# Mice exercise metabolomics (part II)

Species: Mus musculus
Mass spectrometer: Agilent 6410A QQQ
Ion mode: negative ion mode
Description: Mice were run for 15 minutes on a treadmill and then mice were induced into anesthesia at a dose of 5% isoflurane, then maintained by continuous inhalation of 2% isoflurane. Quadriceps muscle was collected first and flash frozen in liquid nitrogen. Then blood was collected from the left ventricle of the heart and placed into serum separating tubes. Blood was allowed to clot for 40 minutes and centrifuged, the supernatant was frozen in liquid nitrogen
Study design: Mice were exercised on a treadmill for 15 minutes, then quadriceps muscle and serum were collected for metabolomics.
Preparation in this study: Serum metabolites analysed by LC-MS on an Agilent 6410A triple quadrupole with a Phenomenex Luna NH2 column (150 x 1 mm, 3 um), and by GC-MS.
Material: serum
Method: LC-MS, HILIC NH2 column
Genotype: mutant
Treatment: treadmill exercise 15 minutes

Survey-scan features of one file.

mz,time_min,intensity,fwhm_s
294.998,21.25,8.4e2,49
234.925,21.26,3.4e3,13
330.922,21.26,2.2e3,106
219.849,21.28,9.2e2,19
248.046,21.28,8.2e2,13
287.916,21.30,2.4e3,24
197.808,21.33,2.1e3,4
257.820,21.33,1.4e3,4
433.297,21.33,1.1e3,88
289.912,21.33,1.1e3,24
260.921,21.33,9.7e2,4
299.823,21.33,9.6e2,26
489.279,21.33,8.9e2,18
248.976,21.35,1.4e3,15
337.902,21.35,1.3e3,40
290.908,21.35,8.2e2,7
272.888,21.38,1.1e3,13
347.042,21.40,1.0e3,14
219.849,21.40,9.5e2,47
255.238,21.41,3.4e3,20
312.913,21.41,3.0e3,16
209.939,21.41,1.8e3,51
297.829,21.41,1.4e3,7
234.927,21.43,3.3e3,18
283.269,21.43,1.5e3,71
311.914,21.43,1.2e3,9
285.105,21.43,9.8e2,18
156.950,21.43,8.2e2,15
214.916,21.45,1.7e3,16
297.825,21.45,1.3e3,40
191.021,21.46,1.8e3,9
255.826,21.46,1.5e3,17
173.964,21.48,2.1e3,9
558.070,21.48,1.1e3,21
290.912,21.48,7.9e2,11
157.130,21.50,1.2e3,9
157.125,21.51,1.6e3,45
197.813,21.53,1.8e3,10
194.910,21.53,1.5e3,9
442.870,21.53,8.1e2,90
136.942,21.55,2.3e3,20
211.934,21.55,1.0e3,31
347.048,21.55,8.8e2,13
306.080,21.60,2.0e3,17
255.825,21.60,1.2e3,30
396.868,21.61,2.5e3,45
332.919,21.61,1.5e3,27
249.041,21.61,1.4e3,16
198.960,21.61,8.7e2,8
372.975,21.61,8.7e2,41
174.957,21.63,2.1e3,4
330.926,21.63,1.8e3,8
311.914,21.63,1.2e3,7
199.809,21.63,1.0e3,32
338.897,21.65,9.9e2,6
247.046,21.66,3.0e3,5
197.811,21.66,1.9e3,5
313.911,21.66,8.4e2,11
505.991,21.68,2.2e3,9
233.927,21.70,3.3e3,31
272.886,21.70,1.1e3,24
338.902,21.71,1.0e3,6
380.908,21.71,7.8e2,23
292.895,21.73,2.9e3,59
176.047,21.73,1.1e3,8
255.235,21.75,2.5e3,12
289.910,21.75,1.1e3,10
487.285,21.76,1.3e3,81
143.111,21.76,9.7e2,53
248.976,21.78,1.2e3,47
503.279,21.78,1.1e3,63
234.924,21.80,3.3e3,7
249.037,21.80,1.5e3,18
372.975,21.80,9.4e2,36
198.957,21.80,9.3e2,14
287.916,21.81,2.3e3,63
136.938,21.81,2.1e3,12
261.057,21.81,8.9e2,17
331.921,21.81,8.1e2,28
197.809,21.85,1.7e3,15
214.919,21.85,1.6e3,45
116.965,21.85,9.0e2,23
233.929,21.86,3.6e3,31
174.955,21.86,2.4e3,12
487.289,21.90,1.2e3,7
261.060,21.90,1.1e3,9
312.910,21.91,3.5e3,30
260.924,21.91,1.0e3,43
176.051,21.93,1.2e3,15
234.928,21.95,2.9e3,27
338.899,21.95,1.1e3,22
255.239,21.96,3.0e3,15
272.890,21.98,1.2e3,17
312.914,22.00,3.1e3,9
306.081,22.00,2.1e3,52
257.824,22.00,1.4e3,28
195.817,22.00,1.3e3,10
274.886,22.00,9.7e2,5
440.876,22.01,1.2e3,87
136.942,22.03,2.9e3,26
160.846,22.05,1.5e3,23
311.915,22.05,1.1e3,11
290.909,22.05,9.5e2,32
208.076,22.05,8.5e2,21
234.925,22.06,2.6e3,15
366.887,22.06,1.3e3,9
276.937,22.06,9.4e2,38
310.906,22.08,2.1e3,60
270.940,22.08,8.0e2,6
197.810,22.10,1.9e3,12
134.896,22.10,8.7e2,9
247.047,22.11,3.1e3,35
176.048,22.11,1.3e3,27
155.951,22.11,1.1e3,39
474.846,22.11,9.7e2,55
440.871,22.13,1.6e3,9
297.827,22.13,1.2e3,37
255.827,22.13,1.2e3,16
259.925,22.13,1.1e3,46
193.058,22.13,8.9e2,50
214.916,22.15,1.8e3,9
157.127,22.15,1.3e3,51
290.907,22.15,8.6e2,21
299.819,22.15,8.4e2,6
332.917,22.16,1.2e3,22
397.867,22.16,9.2e2,24
211.937,22.16,8.4e2,14
173.960,22.20,2.2e3,34
289.914,22.21,1.0e3,43
162.843,22.23,1.4e3,37
272.886,22.25,1.0e3,10
285.102,22.25,9.9e2,15
372.972,22.25,9.9e2,17
194.914,22.28,1.6e3,13
255.829,22.28,1.2e3,6
370.868,22.28,8.6e2,17
173.964,22.30,1.9e3,11
214.921,22.30,1.5e3,11
352.860,22.31,7.8e2,42
261.061,22.33,9.4e2,27
259.926,22.35,1.4e3,7
255.825,22.35,1.2e3,10
274.887,22.35,1.0e3,12
132.943,22.35,9.2e2,11
208.077,22.35,8.0e2,13
372.977,22.36,1.3e3,7
396.869,22.38,2.7e3,43
347.043,22.38,1.0e3,15
249.040,22.40,1.4e3,14
186.974,22.40,8.4e2,5
214.915,22.41,1.5e3,8
283.265,22.41,1.4e3,9
335.905,22.43,1.5e3,88
198.959,22.43,9.2e2,27
290.911,22.43,9.1e2,11
352.858,22.43,8.0e2,9
440.873,22.45,1.2e3,8
276.935,22.45,9.6e2,28
261.058,22.45,8.2e2,5
160.844,22.46,1.3e3,17
372.974,22.46,1.2e3,17
260.922,22.46,9.2e2,17
247.044,22.48,2.8e3,14
370.872,22.48,8.7e2,27
211.936,22.48,7.9e2,15
257.928,22.50,2.0e3,80
299.824,22.50,9.4e2,26
332.923,22.51,1.2e3,12
143.112,22.51,8.7e2,6
214.919,22.53,1.5e3,10
395.871,22.53,9.7e2,53
199.809,22.53,9.5e2,27
208.075,22.53,8.4e2,15
194.913,22.55,1.3e3,9
248.978,22.55,1.1e3,8
289.915,22.55,9.2e2,7
221.848,22.55,8.2e2,10
197.813,22.56,1.6e3,22
260.924,22.56,1.0e3,10
352.863,22.56,8.6e2,15
160.848,22.58,1.3e3,8
157.130,22.58,1.3e3,10
274.885,22.58,1.2e3,31
283.271,22.58,1.2e3,8
403.074,22.58,9.3e2,7
234.929,22.60,3.1e3,10
257.825,22.60,1.3e3,12
313.910,22.63,1.3e3,27
338.902,22.63,1.2e3,30
176.052,22.65,1.1e3,10
329.927,22.65,7.8e2,58
518.852,22.66,8.2e2,13
330.923,22.68,2.6e3,52
195.814,22.70,1.4e3,56
297.824,22.70,1.2e3,11
285.105,22.70,9.2e2,15
199.807,22.70,8.6e2,11
247.047,22.71,3.0e3,16
249.038,22.71,1.4e3,5
194.915,22.71,1.4e3,21
283.267,22.71,1.3e3,26
176.046,22.71,1.3e3,10
255.827,22.71,1.1e3,24
260.921,22.75,9.9e2,6
380.910,22.75,8.9e2,55
370.870,22.75,8.1e2,9
294.890,22.76,8.4e2,10
287.914,22.78,1.8e3,12
1040.039,22.78,7.8e2,55
136.940,22.80,3.1e3,44
331.924,22.81,8.0e2,14
247.043,22.83,3.3e3,8
197.811,22.83,1.6e3,31
157.125,22.83,1.1e3,16
297.829,22.83,9.9e2,6
372.976,22.85,1.3e3,8
285.099,22.85,9.5e2,11
260.925,22.85,8.0e2,8
332.918,22.86,1.1e3,19
219.848,22.86,9.1e2,32
208.071,22.88,9.1e2,8
255.824,22.90,1.1e3,13
289.913,22.90,1.0e3,26
208.076,22.90,9.1e2,22
261.058,22.91,1.2e3,22
257.926,22.93,1.6e3,8
372.973,22.93,1.1e3,40
260.922,22.93,1.1e3,27
156.950,22.95,1.0e3,80
503.278,22.95,9.6e2,39
347.045,22.95,7.9e2,56
230.918,22.95,7.9e2,21
191.024,22.98,1.3e3,10
196.908,22.98,1.2e3,38
259.923,23.00,1.5e3,38
366.894,23.00,1.2e3,16
442.870,23.00,9.0e2,28
160.845,23.01,1.2e3,77
246.893,23.01,8.0e2,24
287.914,23.06,2.1e3,14
219.852,23.08,1.0e3,9
173.961,23.10,2.4e3,55
335.904,23.11,1.8e3,23
272.887,23.11,1.6e3,105
380.905,23.11,8.8e2,13
211.934,23.11,8.0e2,26
257.928,23.13,1.8e3,16
261.061,23.13,1.0e3,17
398.866,23.13,8.5e2,30
155.949,23.15,1.3e3,41
156.947,23.15,9.9e2,8
289.915,23.15,9.5e2,20
338.898,23.16,1.7e3,41
297.824,23.16,1.1e3,20
194.940,23.16,1.0e3,13
299.824,23.16,9.4e2,38
193.056,23.16,8.3e2,15
311.913,23.18,1.6e3,134
518.851,23.18,1.0e3,36
194.907,23.18,9.0e2,9
290.910,23.18,8.0e2,35
234.925,23.20,3.4e3,124
214.917,23.20,1.7e3,45
293.894,23.20,8.1e2,38
209.940,23.23,1.7e3,14
274.883,23.23,1.1e3,13
198.957,23.23,1.1e3,32
310.906,23.25,2.1e3,56
248.977,23.25,1.2e3,55
440.876,23.26,1.6e3,50
338.903,23.26,1.2e3,6
397.872,23.26,1.0e3,8
173.965,23.28,1.9e3,7
366.894,23.28,1.1e3,10
230.921,23.28,9.4e2,24
352.860,23.28,8.2e2,48
257.821,23.30,1.1e3,35
297.828,23.30,1.1e3,9
174.957,23.31,2.5e3,143
197.813,23.31,1.6e3,15
283.268,23.31,1.5e3,40
255.827,23.31,1.1e3,30
155.953,23.31,1.1e3,14
196.911,23.31,8.8e2,8
287.916,23.33,1.8e3,7
338.898,23.35,1.2e3,5
440.878,23.36,1.5e3,4
176.050,23.36,1.4e3,42
398.863,23.36,7.9e2,7
214.921,23.38,1.7e3,9
212.935,23.38,7.9e2,13
209.936,23.40,1.9e3,12
274.885,23.40,1.1e3,9
487.285,23.40,1.0e3,61
325.022,23.40,1.0e3,65
372.977,23.40,1.0e3,5
219.851,23.40,9.0e2,18
331.920,23.40,8.9e2,11
196.908,23.43,1.2e3,12
156.949,23.43,9.8e2,11
313.908,23.46,1.2e3,12
193.057,23.46,8.1e2,16
299.820,23.46,8.0e2,12
332.917,23.48,1.7e3,37
155.950,23.48,1.5e3,60
176.046,23.48,1.5e3,8
487.280,23.48,9.1e2,11
398.869,23.48,9.0e2,7
276.935,23.50,1.2e3,37
414.878,23.50,9.1e2,57
255.236,23.51,2.8e3,22
289.913,23.51,9.8e2,11
136.940,23.53,3.4e3,50
314.907,23.53,2.0e3,12
347.048,23.53,8.1e2,16
285.106,23.55,1.0e3,18
292.897,23.56,2.6e3,8
257.927,23.56,1.9e3,18
199.806,23.56,7.8e2,8
162.841,23.58,1.2e3,55
259.923,23.60,1.7e3,24
366.891,23.61,1.4e3,50
395.872,23.63,8.7e2,49
442.875,23.63,8.4e2,7
306.080,23.66,2.1e3,85
116.965,23.66,9.9e2,64
219.849,23.66,8.6e2,12
208.075,23.66,8.5e2,6
194.943,23.66,8.0e2,4
195.816,23.68,1.2e3,42
372.976,23.68,1.2e3,33
59.019,23.68,9.6e2,9
176.050,23.70,1.5e3,11
290.906,23.70,8.5e2,8
370.872,23.71,9.2e2,87
197.811,23.73,1.7e3,38
257.820,23.73,9.9e2,9
331.921,23.75,8.1e2,19
314.911,23.76,1.8e3,16
287.915,23.78,2.1e3,52
299.821,23.78,1.0e3,48
209.070,23.78,8.6e2,34
442.872,23.80,9.2e2,34
143.113,23.80,8.9e2,7
214.918,23.83,1.9e3,64
283.267,23.83,1.3e3,40
294.891,23.83,9.4e2,15
310.909,23.85,1.6e3,12
255.236,23.86,2.8e3,41
261.058,23.86,1.1e3,8
156.949,23.88,1.4e3,44
299.825,23.90,8.0e2,12
209.938,23.93,1.8e3,76
194.909,23.95,1.4e3,21
414.879,23.95,9.9e2,40
193.059,23.95,8.3e2,32
261.062,23.96,7.9e2,14
173.961,23.98,2.7e3,74
257.928,23.98,2.1e3,32
338.900,23.98,1.5e3,62
255.828,23.98,9.7e2,18
59.017,23.98,8.7e2,6
380.911,23.98,8.0e2,31
196.908,24.00,1.5e3,47
197.813,24.00,1.5e3,10
313.914,24.00,1.4e3,7
518.852,24.00,1.0e3,74
289.913,24.01,7.8e2,22
248.975,24.03,1.1e3,41
293.895,24.03,8.7e2,38
162.846,24.05,1.0e3,16
233.928,24.06,3.3e3,106
397.868,24.06,1.0e3,57
176.049,24.08,1.5e3,34
352.861,24.08,1.0e3,57
335.905,24.10,2.0e3,73
337.902,24.10,2.0e3,164
314.910,24.10,1.8e3,10
332.919,24.16,1.5e3,37
259.922,24.18,1.5e3,14
261.058,24.18,1.1e3,14
132.939,24.18,8.0e2,19
193.059,24.20,8.1e2,10
194.941,24.20,7.9e2,7
276.933,24.21,1.3e3,23
257.822,24.21,1.2e3,41
143.109,24.21,8.4e2,15
285.099,24.23,1.1e3,11
208.072,24.23,9.5e2,13
193.055,24.23,8.2e2,14
474.845,24.25,1.8e3,144
157.126,24.25,1.4e3,65
395.873,24.25,8.8e2,39
365.891,24.25,8.2e2,33
289.911,24.26,8.9e2,14
396.865,24.28,3.5e3,10
260.921,24.28,1.1e3,18
211.936,24.28,9.0e2,10
318.891,24.28,8.2e2,55
197.809,24.31,1.6e3,10
